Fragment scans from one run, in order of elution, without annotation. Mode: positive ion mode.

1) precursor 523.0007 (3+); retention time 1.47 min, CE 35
x=133.085 y=999, x=134.803 y=229,
x=141.761 y=264, x=173.456 y=646,
x=173.464 y=504, x=173.908 y=289,
x=174.076 y=266, x=176.867 y=249,
x=177.111 y=257, x=199.124 y=408,
x=199.689 y=282, x=207.482 y=307,
x=221.138 y=337, x=361.841 y=276,
x=649.089 y=321, x=864.818 y=360,
x=1091.872 y=347

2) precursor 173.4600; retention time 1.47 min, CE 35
x=53.685 y=483, x=64.696 y=532,
x=64.776 y=481, x=81.613 y=463,
x=84.260 y=541, x=92.181 y=483,
x=96.231 y=529, x=149.601 y=488,
x=153.841 y=445, x=173.463 y=999

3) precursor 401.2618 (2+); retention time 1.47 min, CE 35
x=89.059 y=141, x=90.793 y=66,
x=91.417 y=66, x=95.538 y=62,
x=97.203 y=61, x=103.836 y=74,
x=115.024 y=78, x=132.568 y=86,
x=133.085 y=164, x=138.438 y=77,
x=143.206 y=92, x=171.240 y=92,
x=173.459 y=999, x=178.221 y=89,
x=185.333 y=92, x=212.106 y=112,
x=293.600 y=92, x=447.522 y=117,
x=614.953 y=127, x=671.278 y=129,
x=677.728 y=124, x=700.804 y=113

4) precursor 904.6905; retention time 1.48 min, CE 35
x=118.850 y=860, x=119.050 y=552,
x=133.086 y=709, x=137.051 y=768,
x=143.173 y=679, x=150.884 y=643,
x=152.072 y=694, x=178.971 y=688,
x=210.077 y=743, x=240.170 y=797,
x=318.268 y=896, x=330.264 y=999,
x=527.285 y=930

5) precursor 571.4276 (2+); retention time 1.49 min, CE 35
x=123.444 y=129, x=129.599 y=119,
x=133.085 y=999, x=134.089 y=202,
x=135.713 y=133, x=163.173 y=176,
x=173.123 y=142, x=173.456 y=838,
x=173.465 y=632, x=177.111 y=346,
x=181.757 y=183, x=194.928 y=160,
x=221.137 y=332, x=287.082 y=184,
x=561.717 y=167, x=609.933 y=182,
x=623.514 y=177

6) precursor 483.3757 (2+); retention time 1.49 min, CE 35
x=103.911 y=93, x=108.082 y=97,
x=111.615 y=99, x=117.505 y=93,
x=133.085 y=459, x=153.153 y=130,
x=164.976 y=115, x=173.456 y=999,
x=173.465 y=643, x=177.111 y=242,
x=236.763 y=137, x=241.317 y=129,
x=260.987 y=142, x=272.097 y=132,
x=283.174 y=229, x=284.178 y=237,
x=287.994 y=130, x=326.932 y=140,
x=340.209 y=178, x=430.192 y=152,
x=662.345 y=180, x=933.540 y=167

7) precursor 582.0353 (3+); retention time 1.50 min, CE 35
x=143.146 y=67, x=150.591 y=74,
x=162.681 y=84, x=173.459 y=999,
x=177.111 y=194, x=182.839 y=90,
x=189.371 y=88, x=191.649 y=83,
x=209.038 y=85, x=215.173 y=88,
x=228.299 y=97, x=232.936 y=101,
x=282.279 y=157, x=309.999 y=124,
x=339.578 y=88, x=444.722 y=94,
x=492.808 y=106, x=628.042 y=98

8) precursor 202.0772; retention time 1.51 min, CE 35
x=58.078 y=31, x=109.952 y=27,
x=135.932 y=29, x=184.000 y=34,
x=202.077 y=999

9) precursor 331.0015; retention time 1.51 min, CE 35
x=60.962 y=133, x=81.002 y=99,
x=98.984 y=999, x=175.155 y=113,
x=303.336 y=130

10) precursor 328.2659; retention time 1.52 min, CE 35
x=75.026 y=576, x=93.036 y=784,
x=98.984 y=999, x=116.052 y=384,
x=117.072 y=306, x=125.914 y=167,
x=142.005 y=179, x=303.944 y=219

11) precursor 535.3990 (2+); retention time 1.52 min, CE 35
x=106.342 y=72, x=108.294 y=76,
x=126.933 y=70, x=133.085 y=223,
x=170.998 y=92, x=173.459 y=999,
x=199.193 y=87, x=199.626 y=91,
x=310.521 y=86, x=332.147 y=97,
x=335.401 y=92, x=367.531 y=98,
x=375.330 y=124, x=471.792 y=163,
x=495.739 y=109, x=595.148 y=102,
x=628.321 y=108, x=701.525 y=113,
x=765.201 y=106

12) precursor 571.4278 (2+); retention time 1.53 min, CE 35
x=110.099 y=93, x=110.706 y=76,
x=113.283 y=77, x=117.840 y=73,
x=128.900 y=86, x=133.085 y=735,
x=134.089 y=131, x=142.290 y=103,
x=146.587 y=90, x=164.787 y=102,
x=173.458 y=999, x=177.112 y=246,
x=205.934 y=130, x=221.137 y=132,
x=255.009 y=116, x=262.841 y=137,
x=309.386 y=128, x=428.762 y=206,
x=569.203 y=131, x=715.985 y=131

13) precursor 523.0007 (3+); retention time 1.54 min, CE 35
x=131.659 y=74, x=133.085 y=428,
x=143.390 y=93, x=150.219 y=86,
x=163.061 y=105, x=173.460 y=999,
x=177.111 y=389, x=189.825 y=92,
x=194.283 y=91, x=221.137 y=165,
x=270.839 y=120, x=387.920 y=106,
x=466.803 y=119

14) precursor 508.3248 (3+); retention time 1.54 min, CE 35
x=131.470 y=49, x=133.085 y=158,
x=151.883 y=54, x=159.091 y=59,
x=168.764 y=50, x=169.297 y=53,
x=173.460 y=999, x=173.491 y=50,
x=177.111 y=153, x=199.124 y=68,
x=212.494 y=55, x=245.105 y=77,
x=305.380 y=56, x=319.376 y=56,
x=491.429 y=193, x=740.260 y=62,
x=826.221 y=71, x=850.112 y=61,
x=1148.124 y=65, x=1163.477 y=78,
x=1192.973 y=79, x=1475.703 y=99

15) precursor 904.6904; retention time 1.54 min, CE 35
x=113.982 y=523, x=119.149 y=471,
x=126.073 y=533, x=170.039 y=676,
x=230.072 y=644, x=244.892 y=716,
x=247.813 y=698, x=253.212 y=870,
x=345.931 y=954, x=451.404 y=837,
x=469.754 y=825, x=502.597 y=795,
x=504.807 y=822, x=633.129 y=845,
x=634.576 y=999, x=752.724 y=838,
x=894.578 y=860

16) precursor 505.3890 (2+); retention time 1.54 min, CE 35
x=102.067 y=124, x=106.363 y=116,
x=113.382 y=134, x=121.660 y=139,
x=128.166 y=127, x=132.542 y=154,
x=133.085 y=999, x=153.454 y=155,
x=173.463 y=453, x=177.112 y=427,
x=182.056 y=222, x=185.261 y=176,
x=189.064 y=170, x=221.137 y=540,
x=221.469 y=178, x=248.112 y=183,
x=257.409 y=196, x=263.886 y=168,
x=362.221 y=303, x=528.681 y=204,
x=625.031 y=215, x=793.474 y=296

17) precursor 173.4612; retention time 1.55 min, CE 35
x=56.765 y=227, x=61.196 y=226,
x=61.827 y=236, x=69.423 y=234,
x=69.956 y=257, x=75.424 y=227,
x=76.079 y=266, x=80.978 y=233,
x=93.448 y=260, x=173.461 y=999

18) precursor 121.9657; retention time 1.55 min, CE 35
x=53.962 y=556, x=59.033 y=467,
x=62.088 y=551, x=71.968 y=626,
x=80.049 y=999, x=93.057 y=753,
x=93.992 y=557, x=94.065 y=713

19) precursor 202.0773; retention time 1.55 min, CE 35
x=69.918 y=29, x=81.955 y=31,
x=100.956 y=33, x=123.922 y=31,
x=202.077 y=999

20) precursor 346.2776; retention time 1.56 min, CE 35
x=75.026 y=662, x=93.036 y=963,
x=103.874 y=172, x=116.052 y=196,
x=117.073 y=630, x=121.138 y=163,
x=121.144 y=180, x=122.097 y=187,
x=203.122 y=164, x=259.034 y=193,
x=268.153 y=159, x=295.704 y=157,
x=304.229 y=999, x=305.997 y=151

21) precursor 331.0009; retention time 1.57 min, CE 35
x=68.039 y=106, x=69.042 y=94,
x=98.984 y=999, x=147.195 y=127,
x=150.151 y=102, x=234.928 y=93

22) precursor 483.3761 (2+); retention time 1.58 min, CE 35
x=98.231 y=279, x=101.481 y=264,
x=106.449 y=256, x=106.582 y=268,
x=108.735 y=293, x=112.886 y=283,
x=115.646 y=306, x=121.254 y=283,
x=133.085 y=999, x=163.120 y=427,
x=173.458 y=714, x=177.112 y=511,
x=178.037 y=507, x=184.442 y=430,
x=204.020 y=412, x=207.054 y=372,
x=503.303 y=522

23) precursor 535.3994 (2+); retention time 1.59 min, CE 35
x=133.085 y=82, x=147.344 y=124,
x=147.354 y=100, x=147.364 y=103,
x=147.374 y=73, x=149.044 y=133,
x=167.055 y=170, x=173.459 y=135,
x=236.738 y=67, x=281.050 y=140,
x=287.565 y=66, x=299.061 y=999,
x=300.929 y=67, x=344.977 y=176,
x=359.028 y=142, x=415.037 y=210,
x=417.255 y=74, x=471.794 y=90,
x=503.107 y=332, x=519.137 y=91,
x=522.455 y=84, x=606.542 y=82

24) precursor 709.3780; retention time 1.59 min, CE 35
x=327.077 y=279, x=328.081 y=150,
x=383.140 y=437, x=384.144 y=431,
x=439.203 y=413, x=440.206 y=579,
x=495.265 y=449, x=496.268 y=964,
x=551.327 y=183, x=552.330 y=590,
x=607.391 y=72, x=608.393 y=539,
x=663.448 y=59, x=664.455 y=999

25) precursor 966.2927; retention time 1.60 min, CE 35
x=101.066 y=388, x=104.922 y=459,
x=112.088 y=453, x=121.142 y=535,
x=125.851 y=550, x=225.153 y=731,
x=304.299 y=999, x=497.694 y=809

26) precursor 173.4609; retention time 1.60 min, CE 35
x=50.736 y=98, x=51.423 y=101,
x=52.487 y=101, x=58.624 y=104,
x=62.263 y=101, x=67.031 y=106,
x=71.698 y=117, x=75.635 y=112,
x=81.726 y=121, x=115.576 y=109,
x=148.781 y=105, x=173.465 y=999

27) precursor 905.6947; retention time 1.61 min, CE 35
x=97.997 y=256, x=101.959 y=273,
x=109.109 y=290, x=120.057 y=372,
x=176.158 y=504, x=201.966 y=471,
x=216.254 y=453, x=229.745 y=470,
x=247.988 y=506, x=299.061 y=622,
x=303.298 y=517, x=327.186 y=458,
x=355.069 y=999, x=374.841 y=513,
x=429.089 y=593, x=440.473 y=568,
x=483.497 y=541, x=634.720 y=547,
x=905.689 y=784

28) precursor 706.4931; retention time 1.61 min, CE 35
x=91.058 y=74, x=107.868 y=66,
x=183.848 y=63, x=283.263 y=128,
x=327.079 y=94, x=357.070 y=65,
x=378.076 y=63, x=383.143 y=311,
x=439.205 y=428, x=495.269 y=999,
x=527.421 y=73, x=551.331 y=437,
x=607.394 y=582, x=663.457 y=805,
x=697.482 y=67

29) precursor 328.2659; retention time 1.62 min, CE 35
x=68.977 y=209, x=75.026 y=322,
x=93.036 y=999, x=98.984 y=920,
x=117.072 y=622, x=178.167 y=269,
x=202.957 y=237, x=262.157 y=230,
x=304.230 y=277

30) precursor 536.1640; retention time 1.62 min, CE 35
x=73.046 y=66, x=89.059 y=45,
x=91.057 y=109, x=149.044 y=171,
x=167.055 y=212, x=223.063 y=48,
x=225.042 y=54, x=239.094 y=68,
x=281.050 y=178, x=283.029 y=83,
x=299.061 y=999, x=344.976 y=208,
x=359.028 y=111, x=415.036 y=217,
x=503.106 y=200, x=519.137 y=48

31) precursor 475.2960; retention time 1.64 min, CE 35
x=77.087 y=44, x=87.044 y=52,
x=180.087 y=48, x=191.775 y=45,
x=251.046 y=773, x=268.325 y=45,
x=307.109 y=490, x=314.288 y=42,
x=363.171 y=999, x=363.196 y=71,
x=419.234 y=295

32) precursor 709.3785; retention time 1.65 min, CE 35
x=327.080 y=103, x=328.083 y=59,
x=383.143 y=178, x=384.147 y=156,
x=439.206 y=214, x=440.210 y=281,
x=495.269 y=327, x=496.272 y=750,
x=551.331 y=126, x=552.335 y=422,
x=607.394 y=98, x=608.398 y=528,
x=663.458 y=56, x=664.461 y=999

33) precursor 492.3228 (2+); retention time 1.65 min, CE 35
x=133.085 y=43, x=173.457 y=189,
x=251.046 y=283, x=307.108 y=495,
x=363.171 y=999, x=419.234 y=587,
x=447.402 y=46, x=475.296 y=580

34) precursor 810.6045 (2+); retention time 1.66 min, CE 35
x=147.341 y=780, x=147.350 y=662,
x=147.360 y=999, x=147.369 y=599,
x=147.378 y=476, x=147.404 y=418,
x=149.034 y=423, x=161.404 y=412,
x=173.457 y=799, x=174.134 y=443,
x=175.132 y=877, x=189.329 y=460,
x=206.265 y=519, x=227.199 y=711,
x=233.173 y=619, x=327.291 y=498,
x=350.333 y=473, x=365.590 y=455,
x=537.481 y=519, x=554.230 y=546,
x=556.108 y=537, x=776.085 y=592

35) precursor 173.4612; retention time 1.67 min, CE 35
x=52.500 y=819, x=52.820 y=850,
x=54.605 y=788, x=56.750 y=999,
x=58.504 y=767, x=65.150 y=711,
x=66.867 y=683, x=73.476 y=805,
x=75.197 y=769, x=79.663 y=734,
x=85.964 y=841, x=94.164 y=781,
x=95.303 y=841, x=124.809 y=841,
x=139.923 y=806, x=165.344 y=853

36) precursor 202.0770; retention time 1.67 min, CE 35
x=63.232 y=37, x=65.042 y=33,
x=67.542 y=38, x=72.140 y=30,
x=72.267 y=30, x=94.695 y=35,
x=111.362 y=35, x=133.397 y=40,
x=173.461 y=303, x=187.609 y=44,
x=202.077 y=999

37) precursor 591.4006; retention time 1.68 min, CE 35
x=78.106 y=262, x=81.033 y=317,
x=84.887 y=277, x=100.003 y=276,
x=105.101 y=284, x=125.958 y=289,
x=152.182 y=328, x=187.147 y=294,
x=278.803 y=321, x=311.664 y=278,
x=342.904 y=321, x=350.361 y=312,
x=533.348 y=999, x=538.513 y=300

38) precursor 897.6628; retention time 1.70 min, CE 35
x=93.131 y=269, x=100.918 y=393,
x=107.113 y=393, x=159.917 y=517,
x=191.853 y=517, x=251.104 y=591,
x=302.785 y=631, x=442.726 y=632,
x=457.261 y=573, x=600.508 y=999,
x=668.836 y=640, x=731.110 y=665,
x=735.654 y=685

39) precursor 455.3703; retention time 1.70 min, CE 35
x=68.916 y=9, x=74.091 y=7,
x=91.071 y=7, x=95.015 y=8,
x=105.091 y=9, x=249.724 y=9,
x=343.753 y=9, x=383.721 y=8,
x=455.369 y=999

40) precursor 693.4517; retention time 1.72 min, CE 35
x=89.091 y=39, x=114.859 y=40,
x=192.010 y=48, x=195.245 y=38,
x=214.772 y=39, x=252.313 y=40,
x=295.175 y=39, x=433.138 y=42,
x=505.351 y=48, x=674.510 y=46,
x=693.461 y=999

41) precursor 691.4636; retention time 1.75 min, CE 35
x=106.846 y=20, x=130.060 y=18,
x=146.910 y=20, x=150.088 y=27,
x=170.854 y=16, x=191.111 y=16,
x=244.143 y=19, x=249.157 y=21,
x=259.168 y=61, x=260.172 y=32,
x=342.204 y=51, x=356.219 y=26,
x=384.251 y=53, x=453.309 y=28,
x=691.464 y=999

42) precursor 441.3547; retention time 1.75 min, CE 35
x=168.154 y=999, x=175.965 y=934,
x=289.268 y=868, x=326.118 y=824

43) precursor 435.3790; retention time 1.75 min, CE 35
x=71.085 y=546, x=79.871 y=441,
x=89.059 y=999, x=91.865 y=407,
x=106.103 y=480, x=133.085 y=611,
x=160.152 y=482, x=177.837 y=394,
x=219.794 y=591

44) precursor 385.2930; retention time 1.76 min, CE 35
x=79.893 y=19, x=95.085 y=33,
x=142.875 y=23, x=166.061 y=20,
x=179.999 y=18, x=268.963 y=20,
x=324.325 y=57, x=385.292 y=999

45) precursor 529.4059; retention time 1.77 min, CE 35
x=84.880 y=18, x=246.803 y=18,
x=254.012 y=17, x=276.813 y=17,
x=316.259 y=17, x=338.008 y=17,
x=474.749 y=17, x=529.406 y=999

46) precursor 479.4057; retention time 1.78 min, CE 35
x=89.059 y=999, x=133.086 y=674,
x=221.773 y=484, x=365.134 y=430

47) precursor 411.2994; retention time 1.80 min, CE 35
x=107.079 y=811, x=133.054 y=846,
x=171.822 y=832, x=182.143 y=922,
x=229.037 y=878, x=273.792 y=859,
x=291.218 y=906, x=365.928 y=999,
x=408.946 y=907

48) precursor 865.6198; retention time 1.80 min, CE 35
x=105.069 y=16, x=133.085 y=15,
x=163.039 y=9, x=307.712 y=11,
x=707.907 y=10, x=817.774 y=10,
x=865.618 y=999

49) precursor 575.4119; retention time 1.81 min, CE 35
x=91.948 y=19, x=91.952 y=17,
x=116.934 y=16, x=125.096 y=25,
x=228.903 y=18, x=338.268 y=20,
x=557.456 y=36, x=575.411 y=999

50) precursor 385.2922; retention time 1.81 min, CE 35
x=72.925 y=130, x=103.914 y=106,
x=153.893 y=99, x=245.786 y=119,
x=324.325 y=422, x=385.292 y=999

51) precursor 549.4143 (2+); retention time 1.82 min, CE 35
x=117.090 y=108, x=133.085 y=999,
x=134.089 y=130, x=173.456 y=201,
x=173.467 y=70, x=177.111 y=506,
x=178.115 y=69, x=199.125 y=106,
x=199.626 y=73, x=221.138 y=248,
x=221.639 y=136, x=341.340 y=82,
x=385.367 y=71, x=406.248 y=105,
x=406.750 y=147, x=415.263 y=68,
x=541.403 y=120, x=591.357 y=80,
x=697.439 y=97, x=741.463 y=79,
x=785.489 y=89, x=817.643 y=90

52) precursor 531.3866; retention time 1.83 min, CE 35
x=71.027 y=41, x=82.941 y=44,
x=207.205 y=53, x=210.081 y=40,
x=363.160 y=49, x=531.385 y=999

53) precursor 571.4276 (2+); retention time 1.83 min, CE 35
x=117.090 y=133, x=133.085 y=999,
x=173.463 y=129, x=177.111 y=474,
x=199.124 y=159, x=221.137 y=358,
x=243.151 y=116, x=265.164 y=96,
x=309.191 y=103, x=341.341 y=110,
x=353.216 y=94, x=428.261 y=202,
x=436.775 y=98, x=554.433 y=116,
x=562.914 y=133, x=563.414 y=129,
x=652.409 y=126, x=679.409 y=115,
x=696.434 y=92, x=740.461 y=125,
x=784.488 y=107, x=904.688 y=127

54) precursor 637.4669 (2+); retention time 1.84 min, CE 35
x=117.090 y=158, x=131.070 y=82,
x=133.085 y=999, x=173.461 y=76,
x=177.111 y=402, x=199.125 y=107,
x=207.638 y=74, x=221.137 y=297,
x=229.651 y=89, x=243.150 y=92,
x=341.341 y=173, x=353.216 y=77,
x=385.367 y=114, x=628.953 y=128,
x=629.455 y=149, x=723.435 y=79,
x=740.461 y=91, x=784.486 y=121,
x=828.512 y=109, x=872.540 y=100,
x=992.741 y=114, x=1036.769 y=93

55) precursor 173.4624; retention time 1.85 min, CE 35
x=59.049 y=581, x=66.096 y=553,
x=67.054 y=999, x=81.070 y=790,
x=110.850 y=583

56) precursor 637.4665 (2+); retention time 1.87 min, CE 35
x=117.090 y=206, x=131.070 y=96,
x=133.085 y=999, x=134.089 y=180,
x=147.357 y=112, x=147.376 y=98,
x=173.462 y=97, x=177.111 y=488,
x=178.115 y=224, x=221.138 y=144,
x=221.640 y=102, x=222.141 y=126,
x=239.148 y=92, x=252.165 y=97,
x=342.344 y=123, x=385.367 y=95,
x=504.318 y=105, x=630.457 y=165,
x=638.971 y=186, x=1039.778 y=90,
x=1083.801 y=118, x=1127.826 y=140

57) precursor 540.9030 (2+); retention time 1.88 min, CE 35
x=112.302 y=107, x=113.550 y=98,
x=133.085 y=999, x=135.397 y=127,
x=135.404 y=107, x=142.839 y=120,
x=144.499 y=152, x=155.098 y=155,
x=166.607 y=138, x=168.687 y=162,
x=173.457 y=510, x=177.111 y=532,
x=194.142 y=145, x=195.009 y=160,
x=221.138 y=331, x=239.861 y=171,
x=258.025 y=156, x=280.193 y=157,
x=452.449 y=156, x=510.926 y=160,
x=569.776 y=209, x=1036.758 y=198

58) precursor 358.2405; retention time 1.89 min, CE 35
x=67.054 y=853, x=99.044 y=841,
x=106.864 y=999, x=121.928 y=974,
x=128.070 y=859, x=166.007 y=982,
x=204.051 y=848

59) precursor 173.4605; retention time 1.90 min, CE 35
x=63.945 y=811, x=64.959 y=720,
x=67.054 y=797, x=76.093 y=730,
x=82.974 y=772, x=116.964 y=790,
x=131.085 y=999, x=136.130 y=753

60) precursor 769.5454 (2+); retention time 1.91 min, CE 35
x=133.085 y=999, x=173.458 y=579,
x=173.471 y=120, x=177.111 y=470,
x=199.124 y=245, x=221.138 y=304,
x=265.163 y=145, x=329.226 y=98,
x=341.341 y=254, x=385.368 y=115,
x=761.524 y=156, x=769.545 y=239,
x=916.560 y=102, x=960.591 y=118,
x=1004.612 y=118, x=1048.650 y=114,
x=1168.853 y=144, x=1169.842 y=146,
x=1235.602 y=100, x=1257.890 y=146,
x=1301.923 y=142, x=1345.949 y=122

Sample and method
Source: Homo sapiens
Acquired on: Obitrap ID-X Tribrid
Study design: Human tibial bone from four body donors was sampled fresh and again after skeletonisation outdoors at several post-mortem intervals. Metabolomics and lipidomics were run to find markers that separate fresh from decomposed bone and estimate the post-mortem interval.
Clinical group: deceased body donor
Method: HILIC, positive ESI, metabolomics
Time: 2-10 days (fresh, pre-placement)
Decomposition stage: Fresh
Material: tibial bone
Project: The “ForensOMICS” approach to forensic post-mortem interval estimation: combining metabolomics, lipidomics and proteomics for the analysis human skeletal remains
